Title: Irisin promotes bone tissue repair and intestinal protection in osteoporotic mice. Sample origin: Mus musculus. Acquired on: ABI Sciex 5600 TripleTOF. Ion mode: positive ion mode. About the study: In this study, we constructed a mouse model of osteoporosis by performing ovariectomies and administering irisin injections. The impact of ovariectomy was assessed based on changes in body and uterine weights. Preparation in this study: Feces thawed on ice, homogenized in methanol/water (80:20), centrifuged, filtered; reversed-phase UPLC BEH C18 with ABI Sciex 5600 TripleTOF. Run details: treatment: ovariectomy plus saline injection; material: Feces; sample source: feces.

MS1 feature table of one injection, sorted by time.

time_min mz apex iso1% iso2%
0.81 208.1181 3.4e6 - -
0.81 212.5690 3.4e6 - -
0.81 309.1295 3.2e6 - -
0.81 296.1344 3.1e6 - -
0.81 286.0533 3.0e6 - -
0.81 161.0922 2.9e6 - -
0.81 173.0423 2.9e6 - -
0.81 279.1549 2.6e6 - -
0.81 143.0817 2.5e6 - -
0.81 124.0246 2.1e6 - -
0.81 247.0792 2.1e6 - -
0.81 331.1500 2.0e6 - -
0.81 302.0275 1.9e6 - -
0.81 249.1085 1.8e6 - -
0.81 113.0713 1.8e6 - -
0.81 76.0400 1.7e6 - -
0.81 307.1505 1.5e6 - -
0.81 361.1606 1.5e6 - -
0.81 356.1555 1.4e6 - -
0.81 497.1481 1.4e6 - -
0.81 115.0377 1.4e6 - -
0.81 253.1295 1.4e6 - -
0.81 78.5296 1.4e6 - -
0.81 312.1290 1.3e6 - -
0.81 169.0974 1.2e6 - -
0.81 205.0821 1.2e6 - -
0.81 319.1614 9.0e5 - -
0.82 87.5347 6.0e6 - -
0.82 190.1439 5.9e6 - -
0.82 149.1305 4.6e6 - -
0.82 183.1129 4.2e6 - -
0.82 269.1246 4.1e6 - -
0.82 138.0550 4.0e6 - -
0.82 126.0663 3.4e6 - -
0.82 198.0876 2.8e6 - -
0.82 157.0973 2.5e6 - -
0.82 238.0925 2.4e6 - -
0.82 177.0505 1.9e6 - -
0.82 140.0706 1.6e6 - -
0.82 287.1607 1.5e6 - -
0.82 191.1028 1.4e6 - -
0.82 163.0271 1.2e6 - -
0.83 212.1031 6.6e6 - -
0.83 278.1237 6.0e6 - -
0.83 282.1188 5.6e6 - -
0.83 382.1711 5.4e6 - -
0.83 134.1176 5.1e6 - -
0.83 175.1079 4.9e6 - -
0.83 83.0497 4.6e6 - -
0.83 412.1818 4.3e6 - -
0.83 95.0608 4.3e6 - -
0.83 184.0718 4.0e6 - -
0.83 215.1029 3.9e6 - -
0.83 277.1399 3.8e6 - -
0.83 393.1870 3.3e6 - -
0.83 119.0836 3.2e6 - -
0.83 176.1282 2.9e6 - -
0.83 82.0657 2.8e6 - -
0.83 263.1607 2.3e6 - -
0.83 185.0922 2.1e6 - -
0.83 271.1291 1.9e6 - -
0.83 150.0769 1.8e6 - -
0.83 310.1498 1.8e6 - -
0.83 395.1664 1.7e6 - -
0.83 242.1137 1.7e6 - -
0.83 202.0822 1.6e6 - -
0.83 257.1498 1.5e6 - -
0.83 98.0605 1.5e6 - -
0.83 233.0509 1.5e6 - -
0.83 321.1297 1.2e6 - -
0.84 213.1236 6.6e6 - -
0.84 144.1019 6.5e6 - -
0.84 231.0978 6.5e6 - -
0.84 84.0813 6.4e6 - -
0.84 220.0819 6.4e6 - -
0.84 230.1138 6.3e6 - -
0.84 216.1233 6.3e6 - -
0.84 219.0978 6.2e6 - -
0.84 168.1133 6.0e6 - -
0.84 219.1342 5.8e6 - -
0.84 307.1866 5.5e6 - -
0.84 275.1242 5.4e6 - -
0.84 236.1131 5.1e6 - -
0.84 283.1402 5.1e6 - -
0.84 227.1029 5.0e6 - -
0.84 244.1295 4.8e6 - -
0.84 128.0708 4.8e6 - -
0.84 349.1609 4.7e6 - -
0.84 409.1821 4.3e6 - -
0.84 294.1187 4.2e6 - -
0.84 184.0612 4.0e6 - -
0.84 260.1243 3.9e6 - -
0.84 234.1338 3.8e6 - -
0.84 363.1765 3.8e6 - -
0.84 255.1342 3.7e6 - -
0.84 233.1135 3.7e6 - -
0.84 305.1347 3.5e6 - -
0.84 203.1392 3.4e6 - -
0.84 156.0657 3.3e6 - -
0.84 337.1608 3.3e6 - -
0.84 172.0970 3.3e6 - -
0.84 178.1439 3.2e6 - -
0.84 292.1029 3.1e6 - -
0.84 168.0656 3.1e6 - -
0.84 158.0925 3.0e6 - -
0.84 290.1350 3.0e6 - -
0.84 220.1181 2.9e6 - -
0.84 315.1554 2.9e6 - -
0.84 351.1764 2.9e6 - -
0.84 152.0556 2.8e6 - -
0.84 304.1507 2.8e6 - -
0.84 256.0930 2.8e6 - -
0.84 261.1448 2.7e6 - -
0.84 170.0813 2.7e6 - -
0.84 197.1286 2.6e6 - -
0.84 158.0813 2.6e6 - -
0.84 202.1074 2.6e6 - -
0.84 216.0982 2.6e6 - -
0.84 244.1181 2.5e6 - -
0.84 381.1871 2.5e6 - -
0.84 201.1235 2.4e6 - -
0.84 291.1555 2.3e6 - -
0.84 324.1295 2.3e6 - -
0.84 256.1295 2.2e6 - -
0.84 129.1023 2.2e6 - -
0.84 203.1140 2.2e6 - -
0.84 257.1134 2.2e6 - -
0.84 365.1557 2.0e6 - -
0.84 231.1341 2.0e6 - -
0.84 328.1065 1.9e6 - -
0.84 276.1085 1.9e6 - -
0.84 317.1345 1.8e6 - -
0.84 230.1026 1.8e6 - -
0.84 302.1346 1.8e6 - -
0.84 301.1409 1.8e6 - -
0.84 167.1181 1.7e6 - -
0.84 218.1136 1.7e6 - -
0.84 260.1133 1.7e6 - -
0.84 258.1452 1.7e6 - -
0.84 201.0874 1.6e6 - -
0.84 287.1242 1.6e6 - -
0.84 301.1510 1.5e6 - -
0.84 161.1298 1.5e6 - -
0.84 308.1343 1.5e6 - -
0.84 381.1506 1.4e6 - -
0.84 258.1096 1.4e6 - -
0.84 142.0862 1.3e6 - -
0.84 318.1298 1.1e6 - -
0.84 291.1189 1.1e6 - -
0.85 264.1081 6.2e6 - -
0.85 227.1392 4.9e6 - -
0.85 229.1549 4.4e6 - -
0.85 344.1344 4.2e6 - -
0.85 286.0901 2.4e6 - -
0.85 274.1035 2.3e6 - -
0.85 194.1178 1.8e6 - -
0.85 203.0037 1.4e6 - -
0.85 241.1548 1.2e6 - -
0.85 294.1010 1.2e6 - -
0.85 273.1084 1.1e6 - -
0.87 153.0409 3.6e6 - -
0.87 268.1032 2.0e6 - -
0.87 148.0429 1.3e6 - -
0.87 88.0398 1.1e6 - -
0.88 106.0502 5.5e6 - -
0.88 188.0229 4.3e6 22 -
0.88 165.0548 4.2e6 - -
0.88 134.0449 3.7e6 - -
0.88 136.0758 3.2e6 - -
0.88 92.0260 3.0e6 - -
0.88 202.0713 2.4e6 - -
0.88 146.9961 2.2e6 - -
0.88 102.0300 2.0e6 - -
0.88 165.0068 1.9e6 - -
0.88 208.0642 1.9e6 - -
0.88 101.5315 1.7e6 - -
0.88 141.0306 1.7e6 - -
0.88 258.0956 1.6e6 - -
0.88 89.5233 1.2e6 - -
0.88 274.0692 1.2e6 - -
0.88 175.0453 1.1e6 - -
0.88 88.5068 1.1e6 - -
0.88 178.0712 1.0e6 - -
0.88 250.0475 8.8e5 - -
0.88 165.0511 7.4e5 - -
0.88 316.1013 7.2e5 - -
0.89 84.0450 5.8e6 - -
0.89 101.0036 5.8e6 - -
0.89 112.5390 4.0e6 - -
0.89 226.0687 3.7e6 - -
0.89 205.1185 2.5e6 - -
0.89 233.0426 2.4e6 - -
0.89 225.0103 2.1e6 - -
0.89 242.0429 1.9e6 - -
0.89 114.0404 1.6e6 - -
0.89 142.0351 1.5e6 - -
0.89 250.0927 1.4e6 - -
0.89 366.1093 1.3e6 - -
0.89 233.0636 1.2e6 - -
0.89 110.5194 1.1e6 - -
0.89 214.0593 1.1e6 - -
0.89 92.0404 1.0e6 - -
0.89 160.0280 1.0e6 - -
0.89 177.0073 9.8e5 - -
0.89 162.9738 9.2e5 - -
0.89 156.0508 8.8e5 - -
0.89 406.1331 8.1e5 - -
0.89 161.5441 7.9e5 - -
0.89 180.0869 7.2e5 - -
0.89 173.0785 6.9e5 - -
0.90 305.0846 4.1e6 - -
0.90 100.1125 4.0e6 - -
0.90 192.1385 3.4e6 - -
0.90 175.0019 3.0e6 - -
0.90 159.0279 2.4e6 - -
0.90 119.5246 2.4e6 - -
0.90 109.0198 2.3e6 - -
0.90 128.1436 1.7e6 - -
0.90 217.1051 1.3e6 - -
0.90 382.0828 1.2e6 - -
0.90 100.0147 1.1e6 - -
0.90 262.0517 9.7e5 - -
0.90 245.0637 8.6e5 - -
0.90 188.5583 6.7e5 - -
0.90 151.0008 6.2e5 - -
0.91 240.0870 3.4e6 - -
0.91 276.1447 1.9e6 - -
0.91 239.0172 1.3e6 - -
0.91 99.5315 9.0e5 - -
0.91 184.0578 8.8e5 - -
0.91 263.0534 8.3e5 - -
0.91 105.1045 7.6e5 - -
0.92 80.0212 3.1e6 - -
0.92 157.0354 2.8e6 - -
0.92 212.0532 2.7e6 - -
0.92 190.0713 2.1e6 - -
0.92 228.0272 1.4e6 - -
0.92 254.0275 1.2e6 - -
0.92 143.0039 7.5e5 - -
0.92 177.9941 7.5e5 - -
0.93 112.0397 2.4e6 - -
0.93 195.0618 1.3e6 - -
0.93 302.0278 9.6e5 - -
0.93 107.0400 9.5e5 - -
0.93 96.9223 8.5e5 - -
0.93 98.0349 8.2e5 - -
0.93 154.0351 7.7e5 - -
0.93 128.0451 7.2e5 - -
0.94 265.0236 9.2e5 - -
0.94 167.0130 7.4e5 - -
0.95 141.0065 1.5e6 - -
0.95 102.0343 1.3e6 - -
0.95 133.1053 1.3e6 - -
0.95 151.0389 1.1e6 - -
0.96 126.0221 3.2e6 - -
0.96 97.9918 7.1e5 - -
0.98 199.0636 5.9e5 - -
1.00 288.0753 1.4e6 - -
1.00 98.9846 1.3e6 - -
1.00 172.9567 1.2e6 - -
1.00 270.0647 9.3e5 - -
1.01 110.0203 9.8e5 - -
1.01 154.9903 9.5e5 - -
1.01 282.0878 6.6e5 - -
1.02 89.5073 1.4e6 - -
1.02 122.0814 8.4e5 - -
1.02 156.0362 6.8e5 - -
1.02 102.0224 6.5e5 - -
1.03 98.5125 4.7e6 - -
1.03 321.0671 1.2e6 - -
1.03 145.0353 7.9e5 - -
1.03 177.0235 6.3e5 - -
1.04 182.0300 2.3e6 - -
1.04 199.1695 7.4e5 - -
1.04 187.0090 6.2e5 - -
1.05 113.9640 3.7e6 - -
1.05 203.1797 8.4e5 - -
1.06 118.0828 2.0e6 - -
1.09 97.5120 9.0e5 - -
1.09 151.1118 7.7e5 - -
1.09 121.1014 5.9e5 - -
1.10 172.9772 1.1e6 - -
1.10 84.9602 9.8e5 - -
1.11 128.9509 1.0e6 - -
1.11 149.0962 8.9e5 - -
1.11 144.9822 8.8e5 - -
1.11 143.1432 7.1e5 - -
1.11 127.0757 6.2e5 - -
1.12 127.1119 2.2e6 - -
1.12 299.0620 1.4e6 - -
1.12 178.9461 1.1e6 - -
1.12 129.0548 1.1e6 - -
1.12 271.2634 1.0e6 - -
1.12 113.0600 9.0e5 - -
1.12 159.9693 9.0e5 - -
1.12 158.9615 7.4e5 - -
1.12 86.9932 6.7e5 - -
1.12 107.0859 6.7e5 - -
1.12 222.1572 6.0e5 - -
1.13 89.0602 2.2e6 - -
1.13 371.1017 2.1e6 - -
1.13 157.0354 2.0e6 - -
1.13 205.1953 1.7e6 - -
1.13 97.0653 9.8e5 - -
1.13 129.0912 8.6e5 - -
1.13 90.0919 6.8e5 - -
1.14 223.0639 6.4e6 - -
1.14 115.1120 4.8e6 - -
1.14 79.0199 2.4e6 - -
1.14 79.0243 2.3e6 - -
1.14 91.0395 1.8e6 - -
1.14 115.0504 1.7e6 - -
1.14 281.0514 1.4e6 - -
1.14 297.0829 1.1e6 - -
1.14 97.1017 1.1e6 - -
1.14 145.1224 9.2e5 - -
1.14 224.0631 8.8e5 - -
1.14 165.0913 7.2e5 - -
1.15 169.0358 5.2e6 - -
1.15 203.1028 4.4e6 - -
1.15 186.0875 4.3e6 - -
1.15 178.1440 1.4e6 - -
1.15 153.0545 9.5e5 - -
1.17 264.1081 6.6e6 - -
1.17 285.1449 5.4e6 - -
1.17 146.0924 4.4e6 - -
1.17 146.1540 4.3e6 - -
1.17 335.1453 4.2e6 - -
1.17 382.1711 4.2e6 - -
1.17 244.0932 4.2e6 - -
1.17 283.1400 3.3e6 - -
1.17 228.1461 3.2e6 - -
1.17 216.1233 3.1e6 - -
1.17 97.0288 3.0e6 - -
1.17 313.1509 2.9e6 - -
1.17 85.0290 2.7e6 - -
1.17 224.1396 2.7e6 - -
1.17 234.1339 2.4e6 - -
1.17 305.1348 2.4e6 - -
1.17 343.1616 2.3e6 - -
1.17 393.1871 2.2e6 - -
1.17 226.0825 2.2e6 - -
1.17 395.1664 2.0e6 - -
1.17 212.1030 2.0e6 - -
1.17 365.1553 1.8e6 - -
1.17 176.0554 1.4e6 - -
1.17 378.1508 1.4e6 - -
1.17 317.1346 1.2e6 - -
1.17 127.0867 1.1e6 - -
1.18 409.1820 6.5e6 - -
1.18 231.0978 6.5e6 - -
1.18 323.1353 6.4e6 - -
1.18 260.1245 6.0e6 - -
1.18 244.1295 5.9e6 - -
1.18 337.1606 5.5e6 - -
1.18 255.1342 5.5e6 - -
1.18 238.1552 5.4e6 - -
1.18 175.1079 5.3e6 - -
1.18 168.0656 5.0e6 - -
1.18 203.1392 5.0e6 - -
1.18 277.1760 4.8e6 - -
1.18 128.1071 4.5e6 - -
1.18 208.0641 4.4e6 - -
1.18 231.1342 4.4e6 - -
1.18 158.0925 4.4e6 - -
1.18 246.1276 4.3e6 - -
1.18 351.1765 4.1e6 - -
1.18 277.0922 4.1e6 - -
1.18 412.1818 4.1e6 - -
1.18 248.1495 4.1e6 - -
1.18 212.0921 4.1e6 - -
1.18 126.0663 4.0e6 - -
1.18 363.1763 4.0e6 - -
1.18 381.1873 3.8e6 - -
1.18 172.0970 3.6e6 - -
1.18 256.1293 3.5e6 - -
1.18 167.1180 3.4e6 - -
1.18 185.1287 3.4e6 - -
1.18 110.0603 3.4e6 - -
1.18 212.1395 3.3e6 - -
1.18 285.1560 3.3e6 - -
1.18 239.1504 3.1e6 - -
1.18 99.0920 3.1e6 - -
1.18 233.1134 3.0e6 - -
1.18 246.0978 2.9e6 - -
1.18 260.1135 2.9e6 - -
1.18 299.1604 2.9e6 - -
1.18 176.1282 2.9e6 - -
1.18 171.1128 2.8e6 - -
1.18 277.1400 2.8e6 - -
1.18 359.1815 2.7e6 - -
1.18 254.1138 2.7e6 - -
1.18 158.1540 2.7e6 - -
1.18 155.0815 2.7e6 - -
1.18 130.0975 2.6e6 - -
1.18 152.0707 2.6e6 - -
1.18 246.1447 2.6e6 - -
1.18 290.1349 2.5e6 - -
1.18 242.1136 2.5e6 - -
1.18 303.1555 2.5e6 - -
